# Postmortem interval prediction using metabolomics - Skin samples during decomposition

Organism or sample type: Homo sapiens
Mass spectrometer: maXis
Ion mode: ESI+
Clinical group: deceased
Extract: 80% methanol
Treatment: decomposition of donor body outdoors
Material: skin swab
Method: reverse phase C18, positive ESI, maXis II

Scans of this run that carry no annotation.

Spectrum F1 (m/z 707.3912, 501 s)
707.3896|999
175.1310|290
117.0860|233
233.1769|162
425.3054|123
349.2592|110
365.1248|106
291.2175|88
651.3339|86
115.0717|85

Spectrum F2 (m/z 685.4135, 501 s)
425.1465|999
249.0030|824
295.0012|813
177.0185|621
369.0816|616
481.1996|547
223.0259|473
312.9984|370
296.0081|282
169.1318|230

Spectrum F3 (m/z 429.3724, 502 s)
427.3472|999
429.3673|656
123.1195|391
413.4058|371
427.2684|363
411.3556|328
198.1516|320
189.1611|316
189.1394|288
95.0857|257

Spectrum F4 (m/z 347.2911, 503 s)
347.2921|999
206.0947|97
97.0968|89
344.9019|72

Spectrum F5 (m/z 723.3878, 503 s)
723.3922|999
667.3398|79
321.1320|70
251.1304|55
611.2896|51
537.1898|47
537.3781|45
337.1200|45
312.2154|43
603.4839|43

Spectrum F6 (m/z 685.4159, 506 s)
297.0259|999
315.0371|886
613.3545|785
427.1611|778
371.0987|677
483.2182|659
295.0108|431
249.0035|381
225.0383|360
251.0125|295

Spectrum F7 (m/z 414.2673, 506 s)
395.3659|999
412.3640|419
159.1178|348
213.1608|305
177.1282|251
353.3103|209
412.3259|199
273.2181|197
187.1491|195
396.3672|183

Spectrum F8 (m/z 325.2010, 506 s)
325.1962|999
307.2035|104
167.1100|95
156.0794|84
181.0829|68

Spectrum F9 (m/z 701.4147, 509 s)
699.5663|999
526.2882|512
117.0874|468
441.1505|402
497.2726|380
423.3513|370
599.3491|366
525.2745|329
625.3644|318
175.1313|304

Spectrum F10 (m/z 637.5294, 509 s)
637.5345|999
635.4327|83
167.1022|67
215.1433|63
325.1358|55
149.1328|54
361.2022|53
163.1502|53
165.1330|52
197.0905|52

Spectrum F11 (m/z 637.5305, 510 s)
637.5328|999
423.3703|64
233.1765|53
635.4730|51
337.1015|44
635.5595|42
403.1523|40
305.0492|40
243.1355|38
337.0673|38

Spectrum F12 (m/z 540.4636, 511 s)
540.4598|999
537.5357|177
522.4565|128
523.4532|123
505.4377|108
282.2725|104
139.0956|103
523.3705|96
537.4079|94
224.0722|93

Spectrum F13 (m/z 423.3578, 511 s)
421.3751|999
421.3328|962
403.3607|842
150.1326|823
293.0991|713
170.1083|629
121.1020|583
207.1473|574
163.1596|565
322.6552|555

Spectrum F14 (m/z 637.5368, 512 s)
637.5375|999
309.2155|29
277.1863|26
325.1917|26
423.3672|24
216.1067|21
506.1964|21
209.1105|20
576.3208|20
285.2646|19

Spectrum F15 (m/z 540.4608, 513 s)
540.4543|999
522.4396|251
174.1124|165
287.0514|152
156.0948|149
369.0929|136
523.4697|132
228.8456|128
133.0919|124
281.2815|121

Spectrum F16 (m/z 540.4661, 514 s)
540.4606|999
311.2955|202
138.0896|185
126.0889|160
523.4167|158
134.0896|148
522.4638|148
523.4572|133
524.4137|133
538.4315|133

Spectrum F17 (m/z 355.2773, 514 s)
111.1193|999
314.2600|725
353.2856|693
163.1467|628
184.1883|355
311.0214|242

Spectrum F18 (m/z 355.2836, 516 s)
241.2060|999
283.1478|836
263.2332|727
353.3207|727
297.1765|654
109.1054|636
353.2838|490
98.1088|382

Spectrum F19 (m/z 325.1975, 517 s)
325.1974|999
100.0394|128
139.1115|105
306.3221|86
270.1870|84

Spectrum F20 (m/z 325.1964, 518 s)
171.1116|999
307.3331|837
267.1047|793
271.9429|602
147.1038|500

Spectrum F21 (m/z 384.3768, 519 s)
384.3773|999
326.3306|250
382.3527|215
295.2497|209
148.0621|180
382.2856|157
121.1056|154
179.1407|154
341.2652|148
213.0416|116

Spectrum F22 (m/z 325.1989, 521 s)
235.2122|999
323.2143|963
243.2141|908
226.1895|745
238.2126|636

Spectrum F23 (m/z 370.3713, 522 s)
370.3727|999
112.1030|117
201.1731|115
179.1832|107
134.0907|98
241.1300|85
325.3564|83
342.3375|77
260.2653|74
355.3357|67

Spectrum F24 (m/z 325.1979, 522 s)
174.8469|999
289.2209|757
116.1043|742
272.1269|542
307.1885|485

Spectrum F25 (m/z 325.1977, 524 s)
325.1967|999
303.2836|275
95.0894|215
137.0691|192
323.1942|181
267.1898|151
267.1517|132

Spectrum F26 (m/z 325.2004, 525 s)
325.1958|999
151.0578|139
269.1069|123
309.2010|110
323.1859|105
97.1067|89
192.1417|84
265.1186|34

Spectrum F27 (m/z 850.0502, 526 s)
808.0258|999
807.9841|747
850.0562|392
807.9229|366
809.0309|309
847.5826|292
808.9792|272
675.9742|263
435.3813|249
686.5491|218

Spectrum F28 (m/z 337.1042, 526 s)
337.1029|999
303.3141|24
275.1960|18
171.1248|17
321.3036|14
207.2059|14
257.1036|13
121.1114|13
302.1768|13
235.1308|11

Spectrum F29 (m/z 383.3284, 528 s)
383.3270|999
343.1856|207
253.1812|195
204.1860|191
222.1263|191
381.3602|188
189.1259|163
287.2411|160
381.3144|140
341.2047|134

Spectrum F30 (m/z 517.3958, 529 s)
517.3890|999
233.1155|637
515.4280|182
514.4611|175
234.1805|154
178.0804|149
515.4764|144
403.3407|141
236.1380|136
261.1409|123

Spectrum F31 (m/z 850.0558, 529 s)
807.9952|999
850.0462|337
311.2897|214
340.3851|147
265.1103|143
355.0289|143
847.6229|143
381.1853|139
809.0039|131
194.1682|129

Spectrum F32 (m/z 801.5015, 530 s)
355.0323|999
727.4240|217
263.0199|205
291.0136|196
447.2891|194
541.2290|147
597.2282|146
356.0317|144
117.0958|142
597.3088|135

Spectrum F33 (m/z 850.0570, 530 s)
807.9999|999
675.9968|453
808.9927|348
686.6038|346
355.0341|287
846.6412|249
807.9447|222
846.5632|201
717.3636|198
299.2765|185

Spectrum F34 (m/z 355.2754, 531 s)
222.0364|999
353.3699|675
353.2628|635
338.3280|608
314.2949|540
181.1767|513
338.2518|500
211.0908|418
185.1469|337
353.2983|324

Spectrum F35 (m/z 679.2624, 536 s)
365.1308|999
337.0990|502
663.4286|395
664.4533|339
551.3345|301
366.1327|277
677.4913|244
495.2601|208
552.3295|204
663.4838|192

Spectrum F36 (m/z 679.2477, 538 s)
365.1292|999
337.1026|332
676.5038|231
677.5217|205
279.1320|166
663.4244|166
646.6052|161
149.0675|156
366.1497|154
439.2099|154

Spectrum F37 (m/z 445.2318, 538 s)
445.2257|999
443.3299|432
407.4279|280
345.1818|210
171.1185|180
252.1385|180
125.1243|174
389.1222|161
194.1286|140
287.1080|119

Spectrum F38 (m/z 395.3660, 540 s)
133.0985|999
159.1099|956
173.1308|861
145.1021|793
145.0535|672
379.3756|620
157.1057|586
165.1482|534
291.2775|500
301.2838|491

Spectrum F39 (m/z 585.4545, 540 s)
411.3643|999
583.4496|164
412.3719|158
412.3430|150
397.3506|73
192.9693|59
289.1487|59
222.1145|49
253.1673|49
308.1732|46

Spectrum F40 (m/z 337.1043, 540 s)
337.0997|999
321.3195|47
285.1840|43
138.0662|28
125.0949|27
296.3082|23
254.2448|21
303.3152|17
254.1934|16

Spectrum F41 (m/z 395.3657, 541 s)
393.3134|999
145.0937|948
145.0735|910
107.0811|898
146.0636|835
151.1505|835
259.2328|835
187.1367|809
393.2773|759
173.1303|746

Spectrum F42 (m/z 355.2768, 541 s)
101.0473|999
97.1032|816
294.1785|704
149.0977|661
145.0962|535
353.2303|422

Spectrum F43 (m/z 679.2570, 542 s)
365.1337|999
337.1124|340
366.1357|319
337.0894|192
275.1675|183
175.1330|148
338.1071|130
677.4852|126
677.4157|124
299.2075|120

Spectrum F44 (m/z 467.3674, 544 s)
467.3700|999
133.0935|98
443.3688|97
85.0701|75
453.3550|72
111.0323|68
435.4552|66
465.3621|66
464.4525|62
315.3103|61

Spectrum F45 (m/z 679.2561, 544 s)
365.1296|999
337.1022|590
366.1380|311
677.4602|258
338.1141|158
677.5360|130
117.0909|89
173.1351|80
264.1755|79
269.0848|75

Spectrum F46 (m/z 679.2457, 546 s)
365.1409|999
337.1031|551
366.1370|219
677.5022|193
677.5392|129
338.1094|126
381.2864|118
423.3814|96
197.1412|95
660.4816|95

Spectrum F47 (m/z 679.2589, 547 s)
365.1388|999
337.1050|233
338.1130|130
366.1386|100
198.1166|78
250.1114|63
149.1314|62
243.0857|59
353.2668|59
233.1582|56

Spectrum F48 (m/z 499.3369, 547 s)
499.3371|999
225.2113|204
235.2245|195
496.4225|193
151.0695|181
159.1109|154
211.1625|154
299.2209|137
217.1587|131
284.8119|123

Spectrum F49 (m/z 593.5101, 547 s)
593.5135|999
411.3728|67
591.4506|65
293.2430|49
261.2552|48
295.2303|42
197.1535|38
137.1187|36
241.1832|36
301.0664|36

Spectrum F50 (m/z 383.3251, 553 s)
383.3219|999
111.1212|222
95.0512|208
175.1136|197
159.1217|193
215.1826|186
325.2881|179
289.3157|175
312.3247|175
184.1976|171

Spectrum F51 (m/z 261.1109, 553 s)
261.1074|999
261.1360|237
261.0354|79
260.0959|53
261.3246|42

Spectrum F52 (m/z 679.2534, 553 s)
365.1330|999
337.1028|822
366.1410|226
280.2443|116
338.0975|98
676.5024|98
643.4238|96
662.6141|91
187.1880|87
676.5916|84

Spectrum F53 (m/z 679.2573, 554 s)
365.1361|999
337.1054|497
365.0903|369
337.0662|145
338.1103|119
367.1315|113
366.1781|108
366.1252|96
677.5255|90
293.2323|87

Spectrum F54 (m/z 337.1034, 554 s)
337.1026|999
321.3243|55
303.3114|46
197.2076|38
277.2105|35
149.1349|32
221.2223|30
322.3031|30
189.0259|27
154.1225|26

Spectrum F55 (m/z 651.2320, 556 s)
337.1019|999
338.1075|128
649.4401|85
649.4947|72
325.2802|62
335.1506|57
181.0886|53
185.0986|50
339.0996|49
366.1614|48

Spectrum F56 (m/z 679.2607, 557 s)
365.1380|999
337.1045|346
366.1051|182
338.1083|110
677.5409|108
509.1800|86
366.1363|83
366.1557|82
645.4391|78
391.2484|75

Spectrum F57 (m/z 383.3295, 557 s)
383.3308|999
97.1098|152
367.3523|97
365.3162|88
247.2209|82
270.2778|80
199.1463|78
247.2520|77
272.2254|59

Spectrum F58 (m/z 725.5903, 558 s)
725.5925|999
723.5776|340
723.5322|240
383.3611|72
708.8267|66
187.1061|64
722.5768|64
447.3074|57
270.2628|53
448.2924|53

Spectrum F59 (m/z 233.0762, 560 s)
233.0768|999
206.0279|169

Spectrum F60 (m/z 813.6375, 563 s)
813.6276|999
811.6680|384
811.6127|357
284.2613|239
810.6247|129
811.5193|119
811.5584|112
292.2509|106
616.5687|95
365.2124|93
